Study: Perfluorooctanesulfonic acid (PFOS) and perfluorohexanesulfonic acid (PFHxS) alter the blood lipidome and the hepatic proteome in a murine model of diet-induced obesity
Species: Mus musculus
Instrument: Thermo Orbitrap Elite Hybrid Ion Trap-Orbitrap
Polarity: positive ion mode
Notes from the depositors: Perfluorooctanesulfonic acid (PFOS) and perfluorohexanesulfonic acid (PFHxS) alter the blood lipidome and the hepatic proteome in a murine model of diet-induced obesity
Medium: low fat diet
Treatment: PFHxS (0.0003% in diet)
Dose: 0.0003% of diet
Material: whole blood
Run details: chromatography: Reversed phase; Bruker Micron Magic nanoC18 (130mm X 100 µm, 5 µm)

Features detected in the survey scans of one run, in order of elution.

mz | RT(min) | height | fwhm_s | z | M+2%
473.215 | 23.48 | 1.2e3 | 21 | - | -
406.218 | 23.48 | 7.4e2 | 26 | - | -
847.451 | 23.48 | 7.0e2 | 36 | - | -
479.278 | 23.50 | 4.7e3 | 18 | 2 | -
498.251 | 23.50 | 1.1e3 | 25 | - | -
401.193 | 23.50 | 9.7e2 | 14 | - | -
780.459 | 23.54 | 6.8e3 | 11 | 1 | 11
785.414 | 23.54 | 2.7e3 | 11 | 1 | -
763.432 | 23.54 | 2.7e3 | 12 | 1 | -
382.220 | 23.54 | 2.6e3 | 12 | 2 | -
390.733 | 23.54 | 2.3e3 | 9 | 2 | -
587.327 | 23.54 | 2.3e3 | 12 | 1 | -
631.353 | 23.54 | 2.1e3 | 14 | 1 | -
609.309 | 23.54 | 1.8e3 | 16 | 1 | -
653.335 | 23.54 | 1.6e3 | 12 | 1 | -
543.301 | 23.54 | 1.3e3 | 17 | - | -
501.761 | 23.54 | 1.2e3 | 18 | - | -
675.380 | 23.54 | 9.8e2 | 16 | - | -
604.354 | 23.54 | 8.7e2 | 15 | - | -
1104.772 | 23.54 | 6.4e2 | 30 | - | -
487.791 | 23.57 | 3.3e3 | 17 | 2 | -
490.269 | 23.57 | 2.4e3 | 20 | 2 | -
404.202 | 23.57 | 1.7e3 | 14 | 2 | -
498.782 | 23.57 | 1.7e3 | 20 | 2 | -
401.724 | 23.57 | 1.2e3 | 11 | - | -
383.204 | 23.57 | 9.6e2 | 36 | - | -
357.073 | 23.59 | 7.1e2 | 32 | - | -
498.753 | 23.59 | 6.1e2 | 23 | - | -
501.260 | 23.61 | 2.7e3 | 23 | - | -
373.104 | 23.61 | 6.4e2 | 32 | - | -
740.464 | 23.64 | 3.5e3 | 10 | 1 | -
736.433 | 23.64 | 1.5e3 | 13 | 1 | -
723.437 | 23.64 | 1.3e3 | 12 | - | -
745.420 | 23.64 | 9.8e2 | 12 | - | -
569.315 | 23.64 | 7.5e2 | 13 | - | -
547.332 | 23.64 | 6.9e2 | 18 | - | -
633.369 | 23.64 | 6.2e2 | 29 | - | -
633.143 | 23.68 | 3.7e3 | 12 | 1 | -
611.161 | 23.68 | 1.4e3 | 14 | 1 | -
591.359 | 23.68 | 7.2e2 | 9 | - | -
549.782 | 23.74 | 6.6e2 | 15 | - | -
597.856 | 23.76 | 7.5e2 | 10 | - | -
618.830 | 23.76 | 6.6e2 | 83 | - | -
472.114 | 23.80 | 1.0e3 | 12 | - | -
512.282 | 23.82 | 2.8e3 | 19 | - | -
520.766 | 23.82 | 1.1e3 | 21 | - | -
510.807 | 23.82 | 9.3e2 | 16 | - | -
576.845 | 23.82 | 6.0e2 | 29 | - | -
509.804 | 23.85 | 4.9e3 | 16 | 2 | -
452.870 | 23.85 | 1.8e3 | 12 | - | -
448.122 | 23.85 | 1.4e3 | 16 | - | -
869.495 | 23.85 | 1.0e3 | 82 | - | -
825.469 | 23.85 | 9.5e2 | 34 | - | -
501.291 | 23.87 | 7.0e3 | 16 | 2 | -
523.273 | 23.87 | 3.5e3 | 19 | 2 | -
520.795 | 23.87 | 3.1e3 | 18 | 2 | -
518.317 | 23.87 | 1.8e3 | 19 | 2 | -
560.773 | 23.87 | 8.4e2 | 28 | - | -
512.784 | 23.89 | 1.5e3 | 16 | - | -
520.264 | 23.89 | 1.1e3 | 19 | - | -
412.746 | 23.93 | 2.0e3 | 13 | 2 | -
404.233 | 23.93 | 1.6e3 | 12 | 2 | -
807.459 | 23.93 | 1.5e3 | 12 | - | -
675.380 | 23.93 | 1.4e3 | 18 | - | -
423.737 | 23.93 | 1.3e3 | 7 | - | -
415.224 | 23.93 | 1.0e3 | 12 | - | -
829.441 | 23.93 | 9.7e2 | 11 | - | -
604.354 | 23.93 | 8.0e2 | 21 | - | -
824.485 | 23.96 | 2.5e3 | 11 | 1 | -
631.354 | 23.96 | 1.6e3 | 13 | 1 | -
426.215 | 23.96 | 1.5e3 | 11 | - | -
697.362 | 23.96 | 8.4e2 | 19 | - | -
648.380 | 23.96 | 6.8e2 | 12 | - | -
502.294 | 23.98 | 1.5e3 | 15 | - | -
436.879 | 24.03 | 8.4e2 | 36 | - | -
430.888 | 24.05 | 9.1e3 | 9 | 1 | 82
428.891 | 24.05 | 4.3e3 | 9 | - | -
434.882 | 24.05 | 3.1e3 | 9 | - | -
821.820 | 24.05 | 7.9e2 | 7 | - | -
591.359 | 24.05 | 6.1e2 | 12 | - | -
784.490 | 24.08 | 1.3e3 | 9 | - | -
571.795 | 24.08 | 8.1e2 | 21 | - | -
596.255 | 24.08 | 6.1e2 | 29 | - | -
582.786 | 24.13 | 7.0e2 | 38 | - | -
452.870 | 24.15 | 2.8e3 | 6 | - | -
450.873 | 24.15 | 1.5e3 | 24 | - | -
535.298 | 24.15 | 1.1e3 | 10 | - | -
542.277 | 24.18 | 1.9e3 | 14 | - | -
1008.793 | 24.18 | 6.9e2 | 137 | - | -
540.330 | 24.20 | 2.6e3 | 15 | - | -
580.309 | 24.20 | 8.4e2 | 35 | - | -
523.304 | 24.23 | 9.2e3 | 17 | 2 | -
531.817 | 24.23 | 6.1e3 | 18 | 2 | -
545.286 | 24.23 | 5.0e3 | 14 | 2 | -
534.295 | 24.23 | 4.1e3 | 17 | 2 | -
524.307 | 24.25 | 1.5e3 | 18 | - | -
456.864 | 24.25 | 1.3e3 | 32 | - | -
542.779 | 24.25 | 1.1e3 | 17 | - | -
563.282 | 24.25 | 9.1e2 | 48 | - | -
1002.777 | 24.25 | 6.7e2 | 80 | - | -
